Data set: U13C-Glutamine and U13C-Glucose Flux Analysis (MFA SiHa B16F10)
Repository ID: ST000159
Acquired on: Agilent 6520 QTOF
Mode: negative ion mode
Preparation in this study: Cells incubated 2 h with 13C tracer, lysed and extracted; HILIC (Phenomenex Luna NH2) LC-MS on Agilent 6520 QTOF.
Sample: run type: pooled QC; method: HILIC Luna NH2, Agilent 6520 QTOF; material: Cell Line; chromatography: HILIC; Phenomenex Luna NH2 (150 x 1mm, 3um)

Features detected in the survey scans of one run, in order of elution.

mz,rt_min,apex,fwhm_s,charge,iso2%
253.022,21.33,2.8e3,239,-,-
406.004,21.33,2.4e3,11,-,-
271.881,21.33,2.0e3,44,-,-
372.964,21.33,1.4e3,30,-,-
168.965,21.33,1.4e3,72,-,-
407.014,21.33,1.3e3,10,-,-
429.997,21.33,1.3e3,11,-,-
176.934,21.35,2.5e3,47,-,-
409.016,21.35,2.0e3,24,-,-
285.099,21.35,2.0e3,74,-,-
314.890,21.35,1.8e3,20,-,-
384.987,21.35,1.8e3,22,-,-
400.862,21.35,1.7e3,31,-,-
198.956,21.35,1.5e3,23,-,-
612.782,21.35,1.4e3,23,-,-
265.005,21.35,1.4e3,40,-,-
598.825,21.35,1.2e3,19,-,-
192.070,21.35,1.2e3,115,-,-
330.900,21.36,3.2e3,176,-,-
564.904,21.36,2.3e3,23,-,-
444.955,21.36,2.0e3,27,-,-
445.966,21.36,1.5e3,20,-,-
462.962,21.36,1.5e3,15,-,-
296.884,21.36,1.5e3,39,-,-
562.859,21.36,1.4e3,10,-,-
432.268,21.36,1.4e3,8,-,-
550.763,21.36,1.3e3,26,-,-
411.026,21.36,1.3e3,12,-,-
356.849,21.36,1.2e3,6,-,-
485.977,21.38,3.9e3,25,-,-
489.986,21.38,3.6e3,26,-,-
406.008,21.38,2.4e3,14,-,-
410.020,21.38,2.4e3,20,-,-
509.965,21.38,2.3e3,13,-,-
529.938,21.38,2.2e3,12,1,-
563.887,21.38,1.6e3,12,-,-
554.819,21.38,1.4e3,42,-,-
705.991,21.38,1.3e3,107,-,-
411.019,21.38,1.2e3,11,-,-
373.864,21.38,1.2e3,11,-,-
358.879,21.38,1.1e3,44,-,-
523.929,21.40,2.3e3,25,-,-
265.008,21.40,1.6e3,21,-,-
323.032,21.40,1.3e3,10,-,-
317.893,21.41,1.9e3,17,-,-
658.809,21.41,1.5e3,12,-,-
478.845,21.41,1.3e3,9,-,-
560.933,21.41,1.3e3,23,-,-
256.960,21.41,1.2e3,76,-,-
490.988,21.43,2.1e3,25,-,-
516.829,21.43,1.1e3,12,-,-
254.959,21.45,1.7e3,30,-,-
620.881,21.45,1.3e3,22,-,-
235.922,21.48,1.2e3,47,-,-
254.905,21.50,1.8e3,10,-,-
443.871,21.50,1.2e3,41,-,-
638.909,21.50,1.2e3,29,-,-
259.921,21.51,3.7e3,8,-,-
580.848,21.51,3.6e3,5,-,-
372.970,21.53,1.6e3,10,-,-
404.993,21.53,1.4e3,11,-,-
562.853,21.55,1.7e3,21,-,-
134.048,21.55,1.7e3,20,-,-
684.794,21.55,1.5e3,32,-,-
538.946,21.55,1.5e3,43,-,-
272.945,21.55,1.4e3,5,-,-
432.041,21.56,1.4e3,24,-,-
726.797,21.56,1.3e3,47,1,-
390.816,21.56,1.3e3,10,-,-
755.864,21.58,1.5e3,24,-,-
483.883,21.58,1.3e3,23,-,-
78.961,21.60,2.8e3,34,-,-
604.815,21.60,1.9e3,59,-,-
604.904,21.60,1.7e3,16,-,-
605.913,21.60,1.7e3,16,-,-
448.998,21.60,1.6e3,13,-,-
484.883,21.60,1.5e3,37,-,-
587.935,21.61,3.8e3,22,-,-
560.815,21.61,2.4e3,17,-,-
567.945,21.61,2.3e3,22,-,-
252.923,21.61,2.1e3,43,-,-
550.958,21.61,1.7e3,16,-,-
512.998,21.61,1.4e3,7,-,-
545.846,21.61,1.3e3,30,-,-
739.895,21.61,1.3e3,23,-,-
541.949,21.61,1.2e3,16,-,-
625.917,21.61,1.1e3,11,-,-
362.899,21.63,1.7e3,77,-,-
643.929,21.65,2.8e3,18,-,-
463.979,21.65,2.5e3,24,-,-
588.946,21.65,1.1e3,11,-,-
508.998,21.66,3.2e3,21,-,-
532.987,21.66,2.3e3,25,1,-
552.960,21.66,2.2e3,22,1,-
393.962,21.66,2.0e3,19,-,-
717.908,21.66,1.9e3,21,-,-
661.941,21.68,3.0e3,19,-,-
544.848,21.68,2.9e3,32,-,-
428.028,21.68,2.7e3,16,1,-
510.000,21.68,2.5e3,12,-,-
